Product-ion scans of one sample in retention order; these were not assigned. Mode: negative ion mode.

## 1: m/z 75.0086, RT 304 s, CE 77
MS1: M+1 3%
- ++++ >50%: 75.009
- ++ 4-15%: 51.153, 51.961, 52.117, 53.041, 53.149, 53.496, 56.013, 57.493, 58.869, 59.983, 60.904, 61.166, 61.752, 62.574, 62.933, 63.258, 63.418, 66.313, 66.378, 68.828

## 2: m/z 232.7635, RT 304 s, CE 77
- ++++ >50%: 132.868, 134.865
- + <4%: 92.069

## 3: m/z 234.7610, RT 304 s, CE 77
- ++++ >50%: 134.865
- +++ 15-50%: 132.868, 136.862
- + <4%: 234.761

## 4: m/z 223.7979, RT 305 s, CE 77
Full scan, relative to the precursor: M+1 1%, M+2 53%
- ++++ >50%: 123.902, 125.900
- ++ 4-15%: 223.798
- + <4%: 134.865

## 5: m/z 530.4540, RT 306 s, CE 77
- ++++ >50%: 132.868, 134.865
- +++ 15-50%: 136.862
- ++ 4-15%: 92.064, 232.763, 234.760
- + <4%: 92.070, 230.767

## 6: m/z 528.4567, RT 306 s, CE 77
- ++++ >50%: 132.868, 134.865
- ++ 4-15%: 136.863, 232.763
- + <4%: 92.065, 92.071, 230.766, 234.760

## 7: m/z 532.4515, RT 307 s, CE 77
- ++++ >50%: 134.865
- +++ 15-50%: 132.868, 136.863
- ++ 4-15%: 92.065, 138.860, 234.760
- + <4%: 81.869, 92.071, 128.890, 157.067, 157.813, 232.762, 500.048

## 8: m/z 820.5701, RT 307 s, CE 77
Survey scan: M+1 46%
- ++++ >50%: 78.959
- +++ 15-50%: 255.233, 281.248
- ++ 4-15%: 125.001, 152.995, 256.236, 282.252
- + <4%: 71.013, 92.065, 253.216

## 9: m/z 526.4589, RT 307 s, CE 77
- ++++ >50%: 132.868
- +++ 15-50%: 134.865
- ++ 4-15%: 230.766, 232.762
- + <4%: 511.440

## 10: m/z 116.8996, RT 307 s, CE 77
- ++++ >50%: 116.899
- ++ 4-15%: 99.926
- + <4%: 72.058

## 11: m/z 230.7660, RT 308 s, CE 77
- ++++ >50%: 132.868
- + <4%: 134.865

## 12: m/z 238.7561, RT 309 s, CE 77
- ++++ >50%: 136.863, 138.860

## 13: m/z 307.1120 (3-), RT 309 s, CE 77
- ++++ >50%: 114.936, 116.934
- +++ 15-50%: 123.902, 125.900, 205.867, 212.834, 214.832, 229.135
- ++ 4-15%: 79.957, 82.017, 83.025, 91.055, 92.065, 117.034, 127.897, 137.072, 158.061, 166.054, 207.864, 207.973, 216.830, 230.139

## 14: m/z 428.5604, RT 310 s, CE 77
- ++++ >50%: 132.868
- +++ 15-50%: 134.865
- ++ 4-15%: 64.090, 92.065, 130.082, 202.082, 272.713, 340.298
- + <4%: 68.941

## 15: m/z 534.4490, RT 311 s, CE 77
- ++++ >50%: 82.954, 134.865, 136.862
- +++ 15-50%: 66.959, 92.067, 132.868
- ++ 4-15%: 57.912, 111.024, 138.860, 234.760, 263.917, 394.695, 509.268
- + <4%: 102.114

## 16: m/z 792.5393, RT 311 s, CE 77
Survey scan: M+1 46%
- ++++ >50%: 78.959
- +++ 15-50%: 92.067
- ++ 4-15%: 125.000, 227.202, 253.216, 255.233
- + <4%: 71.013, 152.995, 172.106, 226.194, 281.247, 318.699

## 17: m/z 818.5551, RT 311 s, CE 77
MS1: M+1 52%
- ++++ >50%: 78.959
- +++ 15-50%: 253.217, 281.248
- ++ 4-15%: 71.014, 92.065, 92.071, 125.001, 255.232
- + <4%: 62.964, 63.960, 82.028, 84.939, 94.100, 152.995, 186.186, 186.878, 254.219, 282.253, 296.187, 615.476

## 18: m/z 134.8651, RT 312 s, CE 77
- ++++ >50%: 134.865
- + <4%: 59.052, 92.067, 98.993

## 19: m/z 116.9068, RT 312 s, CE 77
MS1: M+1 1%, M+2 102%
- ++++ >50%: 99.925
- +++ 15-50%: 93.616
- ++ 4-15%: 51.637, 62.249

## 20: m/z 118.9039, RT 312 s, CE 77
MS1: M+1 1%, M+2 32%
- ++++ >50%: 89.941, 118.904
- +++ 15-50%: 80.385

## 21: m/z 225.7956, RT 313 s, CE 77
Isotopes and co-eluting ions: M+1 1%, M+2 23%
- ++++ >50%: 125.900
- +++ 15-50%: 123.902, 127.897
- ++ 4-15%: 225.796
- + <4%: 126.903, 134.865

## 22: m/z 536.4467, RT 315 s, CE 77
- ++++ >50%: 82.954
- +++ 15-50%: 66.959, 84.951, 92.064, 92.071, 134.865, 136.862
- ++ 4-15%: 59.049, 68.956, 114.856, 132.867, 138.860, 198.864, 230.990, 321.123, 443.962, 504.587, 512.156

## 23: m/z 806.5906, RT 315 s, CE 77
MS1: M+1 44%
- ++++ >50%: 78.959
- ++ 4-15%: 71.014, 255.233, 281.247, 405.276
- + <4%: 61.958, 157.924, 341.089, 451.876, 514.736, 564.013, 725.251

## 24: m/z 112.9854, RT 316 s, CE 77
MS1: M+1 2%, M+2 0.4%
- ++++ >50%: 68.996
- + <4%: 112.985

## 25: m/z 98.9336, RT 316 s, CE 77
- ++++ >50%: 98.934
- ++ 4-15%: 60.993, 80.923
- + <4%: 82.954, 91.939, 92.066

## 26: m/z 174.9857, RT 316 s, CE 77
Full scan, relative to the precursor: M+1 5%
- ++++ >50%: 68.996
- +++ 15-50%: 93.034, 94.038, 95.928, 112.985
- ++ 4-15%: 76.970, 79.957, 96.936, 101.035, 173.039

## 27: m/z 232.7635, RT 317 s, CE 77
- ++++ >50%: 132.868, 134.865
- + <4%: 92.066, 232.764

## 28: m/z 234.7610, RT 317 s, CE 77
- ++++ >50%: 134.865
- +++ 15-50%: 132.868, 136.863
- + <4%: 234.761

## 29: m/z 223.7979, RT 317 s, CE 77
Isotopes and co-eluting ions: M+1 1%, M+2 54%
- ++++ >50%: 123.902, 125.899
- ++ 4-15%: 223.798
- + <4%: 134.865

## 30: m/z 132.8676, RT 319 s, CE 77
- ++++ >50%: 132.868
- + <4%: 76.107

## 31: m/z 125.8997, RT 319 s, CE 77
- ++++ >50%: 125.900
- + <4%: 122.998

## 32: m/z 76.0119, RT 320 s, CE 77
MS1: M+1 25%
- ++++ >50%: 53.689, 59.113, 66.104, 68.141

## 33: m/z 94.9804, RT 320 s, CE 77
- ++++ >50%: 76.970
- +++ 15-50%: 94.980
- ++ 4-15%: 75.962, 77.969
- + <4%: 59.967

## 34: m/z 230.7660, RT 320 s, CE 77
- ++++ >50%: 132.868

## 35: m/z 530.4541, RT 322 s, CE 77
- ++++ >50%: 132.868, 134.865
- +++ 15-50%: 136.863
- ++ 4-15%: 92.068, 232.763
- + <4%: 185.830, 234.760, 310.350

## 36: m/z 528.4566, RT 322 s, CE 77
- ++++ >50%: 132.868, 134.865
- ++ 4-15%: 92.065, 92.071, 136.862, 232.763
- + <4%: 54.034, 110.868, 114.936, 230.766

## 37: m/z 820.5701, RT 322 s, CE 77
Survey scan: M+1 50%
- ++++ >50%: 78.959
- +++ 15-50%: 255.232, 281.248
- ++ 4-15%: 125.001, 152.995, 256.236, 282.253
- + <4%: 71.014, 92.070, 163.016, 253.216

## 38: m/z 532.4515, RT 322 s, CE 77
- ++++ >50%: 134.865, 136.863
- +++ 15-50%: 132.868
- ++ 4-15%: 92.066, 138.860, 234.760
- + <4%: 89.057, 254.716, 335.366, 410.888, 410.944, 438.973

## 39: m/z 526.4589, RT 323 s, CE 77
- ++++ >50%: 132.868
- +++ 15-50%: 134.865
- ++ 4-15%: 230.764, 232.763
- + <4%: 192.066, 222.128, 345.851

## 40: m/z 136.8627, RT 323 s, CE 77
- ++++ >50%: 136.862
- + <4%: 92.068, 96.935

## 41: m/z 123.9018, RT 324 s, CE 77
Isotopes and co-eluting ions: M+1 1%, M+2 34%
- ++++ >50%: 123.902
- + <4%: 57.995, 71.014, 83.087, 92.066

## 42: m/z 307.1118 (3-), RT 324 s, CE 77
- ++++ >50%: 114.936, 116.934, 212.834, 229.134
- +++ 15-50%: 123.902, 125.899, 137.072, 214.832
- ++ 4-15%: 79.957, 82.017, 83.025, 91.055, 92.067, 117.034, 127.897, 135.045, 205.867, 207.865, 216.829, 230.137
- + <4%: 128.054, 166.054

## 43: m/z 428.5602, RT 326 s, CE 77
- ++++ >50%: 132.868
- +++ 15-50%: 134.865
- ++ 4-15%: 59.032, 61.931, 73.970, 92.066, 182.967, 360.098, 403.460

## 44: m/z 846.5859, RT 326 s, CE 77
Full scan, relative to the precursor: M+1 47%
- ++++ >50%: 78.959, 281.248
- ++ 4-15%: 92.067, 125.001, 152.995, 282.251
- + <4%: 71.014, 96.969, 122.985, 283.264

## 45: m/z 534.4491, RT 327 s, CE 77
- ++++ >50%: 82.954, 134.865
- +++ 15-50%: 66.959, 92.069, 132.868, 136.863
- ++ 4-15%: 78.935, 138.860, 234.761, 266.299, 333.858, 339.088, 365.146, 388.134, 427.713

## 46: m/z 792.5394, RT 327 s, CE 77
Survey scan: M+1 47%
- ++++ >50%: 78.959
- ++ 4-15%: 92.069, 125.001, 227.200, 253.216, 255.232, 281.249
- + <4%: 84.954, 152.996, 344.085, 424.809, 535.034, 692.438, 752.472

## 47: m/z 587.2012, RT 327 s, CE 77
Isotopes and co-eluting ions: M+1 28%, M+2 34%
- ++++ >50%: 134.865
- +++ 15-50%: 132.868
- ++ 4-15%: 59.986, 71.042, 116.934, 153.096, 186.080, 259.207, 337.853

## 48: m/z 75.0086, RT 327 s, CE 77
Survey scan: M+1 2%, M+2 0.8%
- ++++ >50%: 75.009
- ++ 4-15%: 50.486, 50.918, 52.548, 57.026, 58.450, 60.119, 70.178

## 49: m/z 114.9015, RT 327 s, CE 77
- ++++ >50%: 114.901
- ++ 4-15%: 68.996
- + <4%: 69.999

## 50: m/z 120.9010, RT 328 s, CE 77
- ++++ >50%: 89.941, 91.939, 120.901
- +++ 15-50%: 82.973

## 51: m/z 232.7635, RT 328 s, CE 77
- ++++ >50%: 132.868, 134.865
- + <4%: 92.068, 232.763

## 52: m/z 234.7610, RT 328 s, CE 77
- ++++ >50%: 134.865
- +++ 15-50%: 132.868, 136.863

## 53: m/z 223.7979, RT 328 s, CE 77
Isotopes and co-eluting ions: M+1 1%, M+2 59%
- ++++ >50%: 123.902, 125.900
- ++ 4-15%: 223.798
- + <4%: 124.905, 134.865

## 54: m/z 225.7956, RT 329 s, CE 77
- ++++ >50%: 125.900
- +++ 15-50%: 123.902, 127.897
- ++ 4-15%: 225.796

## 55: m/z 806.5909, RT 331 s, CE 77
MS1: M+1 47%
- ++++ >50%: 78.959
- ++ 4-15%: 255.233, 281.249
- + <4%: 60.964, 61.917, 63.948, 71.014, 80.975, 164.794, 165.033, 227.120, 500.100, 549.535

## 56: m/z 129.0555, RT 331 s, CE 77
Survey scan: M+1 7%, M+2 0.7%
- ++++ >50%: 98.907, 129.055
- +++ 15-50%: 101.047

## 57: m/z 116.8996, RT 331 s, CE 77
- ++++ >50%: 116.899
- +++ 15-50%: 99.926
- + <4%: 114.056

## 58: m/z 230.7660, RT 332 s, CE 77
- ++++ >50%: 132.868

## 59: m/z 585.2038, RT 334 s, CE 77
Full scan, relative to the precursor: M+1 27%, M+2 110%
- ++++ >50%: 132.868
- +++ 15-50%: 78.959, 92.068
- ++ 4-15%: 116.934, 333.092, 337.164, 352.869, 397.679, 536.385

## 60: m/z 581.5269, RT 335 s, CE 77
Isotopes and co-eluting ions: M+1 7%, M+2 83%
- ++++ >50%: 92.066, 114.936
- +++ 15-50%: 78.959, 114.929, 116.934, 205.866, 368.195, 492.161
- ++ 4-15%: 60.083

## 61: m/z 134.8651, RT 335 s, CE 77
- ++++ >50%: 134.865
- + <4%: 92.067

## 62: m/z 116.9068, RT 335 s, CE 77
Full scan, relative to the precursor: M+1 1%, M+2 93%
- ++++ >50%: 99.926
- +++ 15-50%: 92.068
- ++ 4-15%: 100.926

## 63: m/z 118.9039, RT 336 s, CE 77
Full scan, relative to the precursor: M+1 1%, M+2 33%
- ++++ >50%: 89.941, 118.904
- +++ 15-50%: 107.905

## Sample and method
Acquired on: Thermo Q Exactive Orbitrap
Study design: Ovarian cancer cell lines OVCAR-5 and CaOV3 and their carboplatin-resistant derivatives were compared by untargeted metabolomics to find features of chemoresistance. Media-only controls, extraction blanks and pooled QCs were also run.
This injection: run type: pooled QC; method: MS/MS negative mode; material: Cultured cells; chromatography: HILIC; SeQuant ZIC-pHILIC (150 x 4.2 mm, 5 um)
Study: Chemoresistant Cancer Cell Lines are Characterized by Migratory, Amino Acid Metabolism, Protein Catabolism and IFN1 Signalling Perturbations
